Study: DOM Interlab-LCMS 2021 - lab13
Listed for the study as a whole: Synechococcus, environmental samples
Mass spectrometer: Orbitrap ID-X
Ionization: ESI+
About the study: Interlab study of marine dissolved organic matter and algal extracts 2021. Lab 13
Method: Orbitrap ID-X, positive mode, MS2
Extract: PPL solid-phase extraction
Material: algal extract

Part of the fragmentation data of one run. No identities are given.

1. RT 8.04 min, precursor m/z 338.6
[215.1,4]|[233.2,8]|[288.5,11]|[320.5,100]|[321.5,10]
[338.6,13]

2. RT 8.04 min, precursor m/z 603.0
[89.1,11]|[133.2,10]|[173.5,16]|[215.3,100]|[216.3,11]
[259.4,16]|[303.5,13]|[567.9,17]|[568.9,6]|[603.0,16]

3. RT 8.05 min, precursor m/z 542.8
[108.6,7]|[173.5,29]|[173.5,21]|[257.4,48]|[285.4,26]
[317.5,100]|[318.5,14]|[388.6,10]|[480.7,8]|[542.8,26]

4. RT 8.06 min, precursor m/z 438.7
[70.3,4]|[173.5,8]|[173.5,16]|[212.3,41]|[213.3,5]
[221.3,9]|[420.6,11]|[421.6,4]|[438.7,100]|[438.7,12]

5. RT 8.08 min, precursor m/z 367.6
[187.3,9]|[189.3,8]|[285.5,13]|[303.5,49]|[319.5,23]
[321.5,48]|[327.4,19]|[349.5,100]|[350.6,20]|[367.6,24]

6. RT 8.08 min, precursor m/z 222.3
[58.1,46]|[91.1,31]|[112.1,25]|[119.2,47]|[135.2,34]
[163.2,25]|[178.3,43]|[204.4,36]|[222.3,100]|[222.4,26]

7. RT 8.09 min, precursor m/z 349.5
[137.2,8]|[173.5,37]|[303.5,21]|[318.5,10]|[319.5,12]
[321.5,24]|[331.5,9]|[349.5,19]|[349.5,100]|[349.6,25]

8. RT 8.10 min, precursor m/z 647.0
[89.1,17]|[133.2,13]|[173.5,25]|[215.3,100]|[216.3,11]
[259.4,23]|[303.5,16]|[612.0,17]|[630.0,8]|[647.0,19]

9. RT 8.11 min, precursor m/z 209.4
[67.1,19]|[69.1,16]|[89.0,32]|[109.2,100]|[110.2,85]
[111.2,61]|[115.1,20]|[129.1,35]|[151.3,14]|[193.3,20]

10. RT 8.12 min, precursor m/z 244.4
[107.2,9]|[109.2,100]|[121.2,12]|[127.2,32]|[133.2,18]
[149.3,24]|[173.3,11]|[191.3,24]|[209.4,34]|[244.4,10]

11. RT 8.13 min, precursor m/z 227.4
[71.1,13]|[93.2,10]|[107.2,12]|[109.2,100]|[121.2,14]
[127.2,18]|[133.2,25]|[149.3,27]|[173.3,12]|[191.3,18]

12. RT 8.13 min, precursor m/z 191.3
[93.2,14]|[105.2,19]|[107.2,21]|[121.2,40]|[133.2,34]
[135.2,34]|[147.3,34]|[149.3,46]|[173.3,50]|[191.3,100]

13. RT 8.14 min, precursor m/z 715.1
[173.5,47]|[173.5,17]|[211.6,7]|[245.4,9]|[290.5,7]
[308.5,8]|[468.2,7]|[552.9,83]|[553.9,25]|[715.1,100]

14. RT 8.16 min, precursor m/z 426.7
[101.2,20]|[103.2,100]|[111.2,7]|[129.2,12]|[161.3,24]
[173.3,45]|[173.5,31]|[426.7,8]|[426.7,7]|[426.8,13]

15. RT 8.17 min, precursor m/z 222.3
[58.1,70]|[91.1,40]|[112.1,27]|[119.2,61]|[135.2,32]
[163.2,27]|[178.3,48]|[222.3,100]|[222.4,38]|[222.4,24]

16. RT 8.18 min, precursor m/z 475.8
[102.4,5]|[133.2,5]|[137.2,10]|[173.5,26]|[173.5,11]
[207.3,100]|[397.1,5]|[428.6,5]|[475.8,68]|[475.8,8]

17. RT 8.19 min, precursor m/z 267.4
[109.2,100]|[127.2,10]|[161.3,8]|[189.3,28]|[207.3,19]
[221.4,13]|[231.4,9]|[249.4,27]|[267.4,22]|[267.5,9]

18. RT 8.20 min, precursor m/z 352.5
[164.2,62]|[173.5,16]|[192.3,44]|[260.4,23]|[288.4,100]
[289.4,12]|[317.4,16]|[320.5,92]|[334.6,13]|[352.5,31]

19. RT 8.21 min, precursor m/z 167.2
[57.0,9]|[85.0,100]|[103.1,19]|[121.1,7]|[126.1,17]
[144.1,12]|[167.2,4]|[167.3,4]

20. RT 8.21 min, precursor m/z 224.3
[58.1,12]|[79.1,20]|[93.2,62]|[114.1,84]|[121.2,25]
[132.1,13]|[142.1,43]|[160.1,18]|[165.2,43]|[224.4,100]

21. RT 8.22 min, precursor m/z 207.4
[85.0,100]|[89.1,7]|[103.1,18]|[121.1,8]|[126.1,28]
[144.1,25]|[162.2,4]|[167.2,13]|[207.4,13]

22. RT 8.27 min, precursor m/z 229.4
[67.1,23]|[81.2,36]|[105.2,23]|[119.2,24]|[147.3,95]
[157.3,20]|[165.3,36]|[175.3,24]|[211.3,26]|[229.4,100]

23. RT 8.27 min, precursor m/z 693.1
[114.2,64]|[154.3,19]|[173.5,38]|[228.4,10]|[416.7,70]
[417.7,18]|[497.3,7]|[530.9,14]|[578.9,6]|[693.1,100]

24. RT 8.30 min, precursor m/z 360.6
[109.2,17]|[142.3,14]|[155.3,23]|[160.3,30]|[173.3,47]
[187.3,48]|[225.4,15]|[246.4,18]|[360.6,52]|[360.6,100]

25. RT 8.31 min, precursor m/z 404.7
[136.2,100]|[173.5,7]|[404.7,61]

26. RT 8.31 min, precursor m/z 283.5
[81.2,7]|[95.2,8]|[107.2,5]|[109.2,8]|[115.2,100]
[121.2,5]|[151.3,5]|[173.5,10]|[283.5,64]|[283.5,7]

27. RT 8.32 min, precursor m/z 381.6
[109.2,7]|[115.2,6]|[121.2,6]|[173.5,21]|[183.3,5]
[265.4,6]|[359.4,28]|[381.6,17]|[381.6,100]|[381.7,12]

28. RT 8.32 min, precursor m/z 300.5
[83.1,34]|[89.1,9]|[110.2,7]|[143.2,100]|[173.1,10]
[173.5,9]|[196.2,13]|[283.4,12]|[300.5,11]|[300.5,13]

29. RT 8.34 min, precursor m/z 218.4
[56.0,6]|[97.1,6]|[115.1,19]|[149.3,5]|[177.1,43]
[195.2,5]|[218.3,7]|[218.4,5]|[218.4,100]|[218.4,18]

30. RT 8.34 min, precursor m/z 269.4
[101.2,77]|[105.2,35]|[107.2,70]|[123.2,32]|[173.3,40]
[197.3,50]|[215.4,36]|[233.4,100]|[251.4,91]|[269.4,30]
